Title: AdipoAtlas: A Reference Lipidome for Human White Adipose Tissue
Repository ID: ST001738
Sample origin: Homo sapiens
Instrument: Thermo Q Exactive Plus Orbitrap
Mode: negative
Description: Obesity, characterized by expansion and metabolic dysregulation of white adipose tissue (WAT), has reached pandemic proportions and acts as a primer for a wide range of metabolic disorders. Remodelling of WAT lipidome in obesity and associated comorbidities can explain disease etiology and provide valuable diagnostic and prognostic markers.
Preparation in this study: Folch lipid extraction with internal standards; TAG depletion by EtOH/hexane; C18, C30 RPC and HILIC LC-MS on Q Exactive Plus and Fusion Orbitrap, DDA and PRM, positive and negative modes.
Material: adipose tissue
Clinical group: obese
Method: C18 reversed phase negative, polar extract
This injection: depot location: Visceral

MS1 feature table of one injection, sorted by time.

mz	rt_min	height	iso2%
718.855	11.85	1.2e5	-
542.364	11.85	1.1e5	-
561.288	11.85	7.3e4	-
587.380	11.85	5.7e4	-
516.426	11.85	4.1e4	-
118.102	11.85	4.0e4	-
634.890	11.85	4.0e4	-
136.863	11.86	7.6e5	-
446.905	11.86	5.9e5	-
490.394	11.86	2.4e5	-
650.868	11.86	1.9e5	-
588.837	11.86	6.4e4	-
515.896	11.86	5.5e4	-
714.843	11.86	3.5e4	-
498.397	11.87	2.4e5	-
430.928	11.87	1.2e5	-
786.842	11.87	6.4e4	-
526.866	11.88	7.2e4	-
560.886	11.88	6.0e4	-
571.317	11.88	6.0e4	-
708.826	11.88	4.8e4	-
489.390	11.89	8.1e5	-
582.880	11.89	3.3e5	-
588.897	11.89	2.2e5	-
540.388	11.89	1.4e5	-
466.375	11.89	6.0e4	-
537.900	11.89	4.4e4	-
514.893	11.90	5.2e5	-
520.910	11.90	3.4e5	-
442.894	11.90	1.8e5	-
576.863	11.90	1.7e5	-
586.378	11.90	1.4e5	-
472.382	11.90	1.1e5	-
520.849	11.90	8.3e4	-
712.838	11.90	8.1e4	-
497.400	11.90	6.1e4	-
724.872	11.90	5.9e4	-
666.841	11.90	5.2e4	-
734.829	11.90	4.0e4	-
656.885	11.90	1.1e5	-
780.825	11.90	5.2e4	-
424.911	11.91	8.9e4	-
566.903	11.92	6.8e4	-
310.931	11.93	8.9e5	-
472.419	11.93	5.7e4	-
628.873	11.93	4.6e4	-
604.871	11.94	5.7e4	-
312.875	11.94	5.5e4	-
436.877	11.95	1.5e5	-
640.838	11.95	6.4e4	-
444.891	11.95	6.3e4	-
854.829	11.95	3.8e4	-
646.856	11.96	5.2e4	-
504.864	11.96	1.4e5	-
323.909	11.96	3.7e4	-
402.885	11.98	5.9e4	-
160.976	11.99	1.1e5	-
572.851	12.00	9.8e4	-
493.335	12.00	8.2e4	-
578.868	12.01	1.0e5	-
512.878	12.02	4.4e4	-
978.594	12.05	4.3e4	-
961.604	12.06	2.5e5	23
951.575	12.06	1.4e5	35
762.540	12.06	4.9e4	-
915.598	12.07	4.6e5	22
156.981	12.19	6.9e4	-
517.430	12.19	6.6e4	-
505.332	12.19	6.5e4	-
204.124	12.19	4.9e4	-
617.184	12.20	5.0e4	-
461.363	12.20	4.5e4	-
116.921	12.22	1.1e5	-
516.426	12.23	2.1e5	-
506.397	12.23	9.7e4	-
618.187	12.23	8.4e4	-
309.280	12.24	1.1e5	-
398.247	12.24	4.4e4	-
265.148	12.25	3.9e4	-
160.974	12.25	3.8e4	-
284.267	12.26	4.4e5	-
283.264	12.26	2.5e5	-
101.934	12.26	8.2e4	-
352.255	12.26	8.0e4	-
414.225	12.26	7.9e4	-
550.200	12.26	7.2e4	-
159.939	12.26	5.4e4	-
481.209	12.26	5.3e4	-
413.222	12.26	4.4e4	-
136.863	12.27	8.0e5	-
482.212	12.27	8.7e4	-
418.247	12.27	6.4e4	49
466.235	12.27	6.2e4	-
549.197	12.27	4.8e4	-
159.975	12.28	1.5e5	-
446.242	12.28	4.1e4	-
351.251	12.28	4.1e4	-
602.210	12.28	3.6e4	-
186.929	12.29	2.4e5	-
413.195	12.33	5.3e4	-
686.175	12.34	4.6e4	-
545.225	12.39	1.5e5	-
546.229	12.42	5.0e4	-
244.888	12.44	6.5e4	-
298.887	12.44	5.2e4	-
216.937	12.44	4.9e4	-
296.890	12.46	7.8e4	-
216.937	12.48	6.3e4	-
234.761	12.48	1.1e5	-
170.833	12.50	4.6e4	-
173.926	12.51	4.4e4	-
236.759	12.51	3.8e4	-
640.838	12.52	6.3e4	-
850.553	12.52	3.8e4	-
536.884	12.53	7.4e4	-
955.593	12.54	1.2e5	-
578.868	12.54	9.0e4	-
604.871	12.54	5.6e4	-
304.914	12.55	2.2e5	-
512.878	12.56	4.6e4	-
172.958	12.57	6.0e4	-
521.913	12.57	4.2e4	-
486.416	12.58	7.6e4	-
438.874	12.58	5.1e4	-
323.909	12.59	3.5e4	-
718.855	12.60	8.4e4	-
226.963	12.60	6.7e4	-
588.837	12.60	5.9e4	-
506.861	12.60	4.5e4	-
572.851	12.60	9.6e4	-
354.909	12.60	3.8e4	-
650.868	12.61	1.7e5	-
232.764	12.61	1.5e5	-
510.881	12.61	1.4e5	-
394.891	12.61	8.6e4	-
656.885	12.61	8.3e4	-
364.877	12.61	4.8e4	-
666.842	12.61	4.4e4	-
302.899	12.62	5.7e4	-
724.872	12.62	4.2e4	-
786.842	12.63	4.8e4	-
646.856	12.64	5.3e4	-
957.609	12.65	1.5e5	22
380.863	12.65	4.3e4	-
395.908	12.67	5.6e4	-
656.824	12.68	4.3e4	-
167.836	12.69	4.6e4	-
230.766	12.70	1.3e5	-
259.933	12.70	6.2e4	-
463.895	12.71	3.8e4	-
284.924	12.73	5.3e4	-
594.854	12.73	4.2e4	-
225.897	12.73	3.9e4	-
628.873	12.73	3.8e4	-
507.349	12.75	3.8e4	-
160.976	12.79	1.1e5	-
593.406	12.84	9.6e4	-
409.311	12.86	7.4e4	-
1054.515	12.88	6.8e4	-
821.461	12.88	3.7e4	-
895.465	12.89	8.1e4	16
594.409	12.89	4.6e4	-
681.474	12.89	4.5e4	-
918.540	12.90	7.1e5	14
759.490	12.90	3.7e5	9
840.524	12.90	3.4e5	27
804.546	12.90	2.5e5	-
986.528	12.90	2.1e5	14
827.478	12.90	1.6e5	-
908.511	12.90	7.7e4	28
867.543	12.90	7.4e4	-
963.452	12.90	5.0e4	-
749.461	12.90	4.5e4	-
1002.493	12.90	4.5e4	-
889.448	12.90	3.7e4	-
1122.502	12.90	3.6e4	-
817.449	12.90	3.5e4	-
631.478	12.91	6.2e4	-
206.972	12.95	4.1e5	-
216.937	12.99	3.9e4	-
216.937	13.03	4.7e4	-
717.518	13.08	5.2e4	-
239.059	13.18	4.0e4	-
637.432	13.18	3.5e4	-
170.833	13.19	4.4e4	-
216.937	13.20	6.4e4	-
582.820	13.26	3.8e4	-
814.446	13.31	5.6e4	-
742.390	13.31	4.5e4	-
824.475	13.31	3.1e5	12
746.459	13.31	1.3e5	29
818.458	13.31	3.7e4	-
705.490	13.32	4.6e5	7
802.477	13.32	2.2e5	16
772.461	13.32	4.2e4	-
134.866	13.36	5.4e5	-
642.493	13.36	2.0e5	-
750.422	13.36	6.2e4	-
740.393	13.36	4.1e4	-
740.462	13.36	3.8e4	-
